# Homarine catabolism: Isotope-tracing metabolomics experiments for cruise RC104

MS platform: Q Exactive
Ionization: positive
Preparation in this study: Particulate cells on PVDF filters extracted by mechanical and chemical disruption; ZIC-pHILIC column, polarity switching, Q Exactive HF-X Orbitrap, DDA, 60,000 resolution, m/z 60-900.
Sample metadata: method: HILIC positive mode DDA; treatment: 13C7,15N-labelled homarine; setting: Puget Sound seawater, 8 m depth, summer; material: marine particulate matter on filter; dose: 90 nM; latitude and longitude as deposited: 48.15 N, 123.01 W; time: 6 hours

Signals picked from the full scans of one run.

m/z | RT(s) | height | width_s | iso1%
561.8284 | 1484 | 1.3e5 | 30 | -
211.9516 | 1484 | 1.1e5 | 16 | -
444.8732 | 1484 | 1.0e5 | 32 | -
317.9157 | 1484 | 9.7e4 | 36 | -
128.5755 | 1485 | 3.6e5 | 19 | -
129.3330 | 1485 | 3.4e5 | 15 | -
568.8739 | 1485 | 3.1e5 | 21 | -
413.8597 | 1485 | 2.7e5 | 31 | -
128.9266 | 1485 | 2.0e5 | 12 | -
538.8760 | 1485 | 9.6e4 | 9 | -
602.8491 | 1485 | 8.4e4 | 9 | -
235.8512 | 1485 | 6.4e4 | 20 | -
128.9334 | 1485 | 6.4e4 | 14 | -
611.8684 | 1486 | 4.4e5 | 47 | -
696.8199 | 1486 | 3.2e5 | 36 | -
623.8287 | 1486 | 2.4e5 | 19 | -
119.0816 | 1486 | 2.1e5 | 4 | -
103.0869 | 1486 | 2.0e5 | 4 | -
656.8014 | 1486 | 1.2e5 | 24 | -
611.3665 | 1486 | 1.2e5 | 24 | -
675.8403 | 1486 | 2.3e5 | 13 | -
129.0304 | 1486 | 1.3e5 | 9 | -
455.8641 | 1486 | 1.3e5 | 23 | -
603.8192 | 1486 | 1.1e5 | 27 | -
215.0888 | 1486 | 1.0e5 | 9 | -
253.9315 | 1486 | 6.8e4 | 53 | -
728.8219 | 1487 | 1.1e5 | 29 | -
549.3664 | 1488 | 1.7e5 | 8 | -
572.8059 | 1488 | 7.5e4 | 18 | -
866.7570 | 1488 | 6.4e4 | 7 | -
169.9799 | 1490 | 2.5e5 | 6 | -
767.8086 | 1493 | 7.1e4 | 4 | -
838.7658 | 1495 | 6.5e4 | 4 | -
693.8155 | 1496 | 1.2e5 | 13 | -
